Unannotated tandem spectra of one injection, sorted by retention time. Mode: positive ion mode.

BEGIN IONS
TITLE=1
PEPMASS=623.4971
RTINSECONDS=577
606.273 66
605.265 67
604.918 58
604.235 100
569.178 63
551.183 95
495.204 55
477.149 59
423.146 85
369.144 55
END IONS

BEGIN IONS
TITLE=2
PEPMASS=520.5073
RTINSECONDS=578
504.357 6
503.305 36
502.299 100
501.257 6
184.072 30
END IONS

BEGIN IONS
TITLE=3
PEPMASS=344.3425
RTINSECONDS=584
325.168 14
286.162 20
285.199 100
267.254 10
197.159 13
END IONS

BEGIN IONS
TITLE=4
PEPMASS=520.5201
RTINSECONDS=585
504.246 24
503.212 46
502.317 70
501.139 100
500.793 27
474.179 21
455.125 34
421.028 19
331.065 35
315.131 21
END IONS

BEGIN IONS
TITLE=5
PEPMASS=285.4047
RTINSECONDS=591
267.191 100
229.142 9
211.133 17
201.070 11
197.147 30
185.105 9
183.089 13
159.167 11
145.103 10
123.160 15
END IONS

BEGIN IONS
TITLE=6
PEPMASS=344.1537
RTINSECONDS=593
342.424 10
326.174 19
325.188 73
286.162 8
285.167 100
284.743 9
267.217 11
244.986 14
197.144 15
186.213 16
END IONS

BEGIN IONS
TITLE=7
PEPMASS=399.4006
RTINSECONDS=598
300.094 11
299.117 100
199.028 44
END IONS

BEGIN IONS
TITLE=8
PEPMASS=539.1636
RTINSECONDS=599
537.254 28
523.073 11
522.005 38
521.002 100
510.962 15
504.016 17
503.001 21
497.033 7
494.072 9
493.037 17
END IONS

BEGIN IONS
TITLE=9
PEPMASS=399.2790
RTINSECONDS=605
382.184 11
381.213 17
380.321 22
377.678 13
356.922 7
299.921 13
299.108 100
256.264 8
199.039 31
143.022 8
END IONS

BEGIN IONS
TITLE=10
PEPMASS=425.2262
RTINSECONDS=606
408.255 29
407.251 100
405.304 19
389.270 21
355.151 28
323.229 15
322.338 35
283.169 17
245.075 37
227.181 15
END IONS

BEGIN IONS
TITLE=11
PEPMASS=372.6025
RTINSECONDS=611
355.309 10
354.346 40
336.268 6
301.237 17
300.295 100
283.289 6
282.268 46
END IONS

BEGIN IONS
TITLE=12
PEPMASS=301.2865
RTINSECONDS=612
283.196 20
282.259 100
280.209 4
271.337 7
270.310 39
265.298 7
264.230 5
245.052 35
170.942 6
END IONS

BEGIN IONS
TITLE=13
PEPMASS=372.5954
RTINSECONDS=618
355.279 4
354.297 13
310.297 10
301.269 7
300.283 39
284.303 23
283.247 100
282.240 12
END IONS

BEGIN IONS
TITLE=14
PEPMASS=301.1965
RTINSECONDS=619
283.278 25
283.102 34
282.261 100
273.107 17
270.228 27
264.152 16
243.034 16
240.147 14
206.974 15
195.019 21
END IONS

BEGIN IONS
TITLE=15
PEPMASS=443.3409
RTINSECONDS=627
426.307 18
425.227 100
424.277 43
423.262 89
407.344 14
405.274 18
397.216 18
319.156 12
317.169 13
301.137 19
END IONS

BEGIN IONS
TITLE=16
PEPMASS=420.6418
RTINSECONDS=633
402.310 11
301.298 5
300.254 27
282.288 7
165.142 11
164.129 100
146.119 6
129.081 6
END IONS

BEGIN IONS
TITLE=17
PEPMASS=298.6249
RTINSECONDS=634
280.320 28
280.087 13
279.222 100
278.997 35
261.163 32
256.147 15
196.922 14
195.017 18
181.209 15
145.146 18
END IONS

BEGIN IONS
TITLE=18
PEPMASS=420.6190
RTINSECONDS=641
403.317 6
402.309 8
300.294 22
294.106 8
293.095 54
282.240 7
171.038 10
165.194 11
164.144 100
155.076 8
END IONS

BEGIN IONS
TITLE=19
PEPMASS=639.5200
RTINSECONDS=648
622.305 43
621.100 39
620.247 38
553.235 90
514.268 39
513.235 100
391.161 30
375.153 44
287.110 49
271.149 30
END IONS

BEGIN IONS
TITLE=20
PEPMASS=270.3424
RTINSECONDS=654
227.191 38
214.145 29
213.140 45
199.141 43
175.197 25
173.079 31
171.141 35
158.177 100
133.157 28
131.090 27
END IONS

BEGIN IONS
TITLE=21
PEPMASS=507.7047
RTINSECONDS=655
491.163 19
490.288 38
489.260 35
488.315 34
461.193 23
443.250 35
427.295 22
421.152 25
382.178 21
381.183 100
END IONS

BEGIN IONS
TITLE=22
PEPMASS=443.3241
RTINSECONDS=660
426.278 25
425.272 100
424.269 10
423.269 11
408.268 8
407.272 19
372.316 14
365.307 6
301.174 20
207.087 26
END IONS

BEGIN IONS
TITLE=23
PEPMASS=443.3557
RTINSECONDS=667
426.299 26
425.293 100
424.274 26
423.314 38
407.231 15
396.283 8
372.329 100
301.101 10
300.220 8
207.093 14
END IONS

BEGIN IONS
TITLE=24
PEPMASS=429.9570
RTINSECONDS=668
412.266 26
411.220 76
410.259 66
382.270 11
312.295 23
311.308 100
303.126 9
286.156 13
285.162 11
267.074 12
END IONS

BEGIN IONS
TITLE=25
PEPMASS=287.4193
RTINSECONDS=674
270.207 15
269.194 100
259.217 14
231.149 12
213.181 13
199.143 9
185.167 5
173.163 8
147.139 7
145.122 5
END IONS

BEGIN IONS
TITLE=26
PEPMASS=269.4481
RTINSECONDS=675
227.138 33
213.145 57
200.152 12
199.153 100
187.163 16
185.095 29
173.163 11
159.143 12
157.120 10
145.094 12
END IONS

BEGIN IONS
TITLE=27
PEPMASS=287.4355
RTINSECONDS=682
270.208 10
269.188 100
259.191 22
231.185 13
213.128 13
199.142 8
185.147 9
173.143 12
159.111 8
147.176 7
END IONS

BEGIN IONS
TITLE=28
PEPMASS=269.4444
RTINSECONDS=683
227.100 17
213.142 62
199.116 100
187.147 13
185.126 35
173.112 17
171.047 10
159.107 15
158.143 10
145.104 10
END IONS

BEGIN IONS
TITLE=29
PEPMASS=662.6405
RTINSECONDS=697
643.295 8
607.242 11
551.307 10
550.209 31
549.231 100
450.235 9
449.279 38
337.131 11
336.145 65
218.107 9
END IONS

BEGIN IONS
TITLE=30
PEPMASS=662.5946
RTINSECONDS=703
645.167 16
643.213 17
607.307 64
551.252 47
550.254 37
549.270 100
481.225 23
449.181 29
337.137 18
336.116 75
END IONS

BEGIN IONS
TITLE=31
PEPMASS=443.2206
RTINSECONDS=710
426.290 17
425.305 55
424.251 50
423.176 74
407.214 21
406.302 40
405.238 100
317.078 15
299.121 25
232.122 16
END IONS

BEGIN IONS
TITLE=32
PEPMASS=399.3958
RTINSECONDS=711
381.297 64
380.467 23
379.804 24
363.217 21
350.271 100
300.933 26
300.061 20
287.038 20
243.175 28
125.991 22
END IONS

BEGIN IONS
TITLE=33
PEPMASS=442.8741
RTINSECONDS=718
426.252 16
425.281 76
424.242 34
423.271 83
406.332 15
405.265 29
319.140 14
301.246 21
300.308 40
186.198 100
END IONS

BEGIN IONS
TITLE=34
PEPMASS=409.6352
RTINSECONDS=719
393.289 27
391.249 100
373.241 23
339.209 29
325.205 23
321.206 21
299.202 58
285.182 25
267.168 30
227.174 24
END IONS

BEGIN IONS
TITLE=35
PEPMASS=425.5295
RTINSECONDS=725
409.293 8
408.242 24
407.229 100
397.266 9
389.258 8
379.167 5
310.151 7
231.095 10
189.106 10
END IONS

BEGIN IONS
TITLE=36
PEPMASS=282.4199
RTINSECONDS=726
266.191 13
265.224 89
248.245 16
247.232 100
191.192 9
177.168 12
163.148 14
149.177 20
135.148 14
121.146 10
END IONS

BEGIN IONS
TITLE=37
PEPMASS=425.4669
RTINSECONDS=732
408.226 25
407.262 100
406.273 9
379.291 7
312.379 11
301.182 18
285.263 7
283.163 9
244.303 7
231.101 9
END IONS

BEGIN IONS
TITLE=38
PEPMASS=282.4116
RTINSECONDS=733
266.213 18
265.232 94
248.273 17
247.223 100
191.126 7
163.130 18
149.118 16
135.157 22
121.085 7
111.145 7
END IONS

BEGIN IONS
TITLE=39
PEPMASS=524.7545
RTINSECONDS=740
387.158 12
361.177 22
360.712 16
360.187 46
359.719 45
359.214 100
358.190 14
357.673 8
314.290 12
313.255 97
END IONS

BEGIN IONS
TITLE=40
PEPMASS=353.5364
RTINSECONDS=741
337.093 13
335.241 12
334.157 100
305.115 8
301.284 32
284.227 13
265.132 28
223.147 15
178.959 10
145.147 11
END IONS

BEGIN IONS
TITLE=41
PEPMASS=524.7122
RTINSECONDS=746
507.358 9
480.362 19
479.310 42
360.669 12
360.227 62
359.695 48
359.214 100
331.218 10
314.270 27
313.269 93
END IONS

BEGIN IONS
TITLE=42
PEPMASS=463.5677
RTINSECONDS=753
447.262 19
445.247 6
356.139 18
355.184 100
END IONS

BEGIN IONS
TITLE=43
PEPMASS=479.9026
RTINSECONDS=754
463.233 26
462.283 45
461.221 100
444.300 12
443.235 35
433.230 18
371.200 17
355.209 43
341.208 38
318.026 12
END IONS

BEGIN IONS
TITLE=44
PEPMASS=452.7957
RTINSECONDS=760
433.240 5
313.388 26
312.354 100
310.366 11
184.227 10
END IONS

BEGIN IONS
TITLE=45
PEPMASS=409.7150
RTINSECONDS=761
391.298 65
390.283 30
381.281 40
285.112 86
284.169 100
283.167 33
267.130 76
266.137 21
249.118 25
229.148 24
END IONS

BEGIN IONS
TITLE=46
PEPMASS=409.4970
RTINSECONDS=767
391.273 45
382.251 26
381.241 80
285.160 75
284.151 100
283.191 23
268.193 16
267.156 76
265.151 15
227.108 18
END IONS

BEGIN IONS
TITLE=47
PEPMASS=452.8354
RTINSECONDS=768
434.375 4
413.206 10
411.164 6
409.211 5
313.339 20
312.364 100
310.382 11
184.220 4
END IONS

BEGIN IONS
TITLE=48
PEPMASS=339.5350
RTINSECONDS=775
322.240 13
321.281 100
303.307 36
255.208 7
241.176 12
227.176 8
223.187 8
213.072 9
185.129 8
153.105 7
END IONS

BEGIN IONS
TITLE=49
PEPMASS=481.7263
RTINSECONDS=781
441.129 4
342.210 24
341.200 100
313.233 29
END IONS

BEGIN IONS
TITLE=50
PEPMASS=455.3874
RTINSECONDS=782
439.443 29
434.706 40
432.788 25
415.236 43
414.071 29
413.169 27
412.991 67
411.222 36
342.090 24
313.207 100
END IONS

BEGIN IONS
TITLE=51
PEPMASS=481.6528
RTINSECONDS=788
459.021 23
440.988 28
440.079 38
439.012 84
421.068 24
405.032 36
403.236 23
403.030 51
341.256 100
313.291 28
END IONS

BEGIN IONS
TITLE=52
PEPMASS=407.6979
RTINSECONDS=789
366.159 27
365.242 96
363.291 29
283.117 100
281.183 23
268.160 56
265.130 24
255.090 70
227.140 23
201.132 26
END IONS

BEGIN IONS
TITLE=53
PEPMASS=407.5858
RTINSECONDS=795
391.272 33
389.220 58
379.261 31
365.286 39
351.253 90
283.162 100
282.169 48
281.116 64
265.156 44
263.117 30
END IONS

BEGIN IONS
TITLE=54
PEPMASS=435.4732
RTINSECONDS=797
418.426 37
418.270 100
416.336 39
413.236 49
393.294 56
392.253 26
391.261 55
385.679 25
253.959 30
251.221 27
END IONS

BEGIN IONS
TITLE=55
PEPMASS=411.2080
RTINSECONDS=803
393.303 54
391.282 59
375.323 23
341.247 28
327.240 24
325.164 100
287.186 38
285.185 54
267.143 32
241.076 23
END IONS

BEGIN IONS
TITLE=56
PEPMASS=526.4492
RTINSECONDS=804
508.436 18
507.122 17
451.308 20
339.208 33
327.205 16
284.269 25
283.234 79
271.279 18
270.314 100
257.191 12
END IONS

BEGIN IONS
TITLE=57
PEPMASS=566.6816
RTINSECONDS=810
507.330 5
415.174 6
389.200 12
388.765 13
388.222 33
387.718 46
387.244 100
386.349 6
342.349 21
341.313 84
END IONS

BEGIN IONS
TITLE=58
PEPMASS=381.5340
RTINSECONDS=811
364.305 72
363.834 93
363.178 93
340.334 100
339.084 71
313.241 85
294.959 57
255.147 69
240.210 52
111.147 75
END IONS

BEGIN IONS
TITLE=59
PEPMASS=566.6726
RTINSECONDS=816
551.426 14
507.332 8
388.732 23
388.233 41
387.749 47
387.259 100
385.717 6
381.245 5
342.289 12
341.328 57
END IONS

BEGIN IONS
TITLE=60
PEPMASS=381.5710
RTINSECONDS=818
364.281 100
363.214 60
362.302 95
354.107 33
352.360 69
350.298 40
340.078 33
339.181 73
337.397 34
159.013 35
END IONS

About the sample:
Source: Fungi
Instrument: amaZon X
Preparation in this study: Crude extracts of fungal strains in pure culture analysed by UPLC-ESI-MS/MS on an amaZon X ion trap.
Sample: method: UPLC-ESI-MS/MS, amaZon X; material: crude extract of pure fungal culture; setting: root endosphere isolate
Dataset: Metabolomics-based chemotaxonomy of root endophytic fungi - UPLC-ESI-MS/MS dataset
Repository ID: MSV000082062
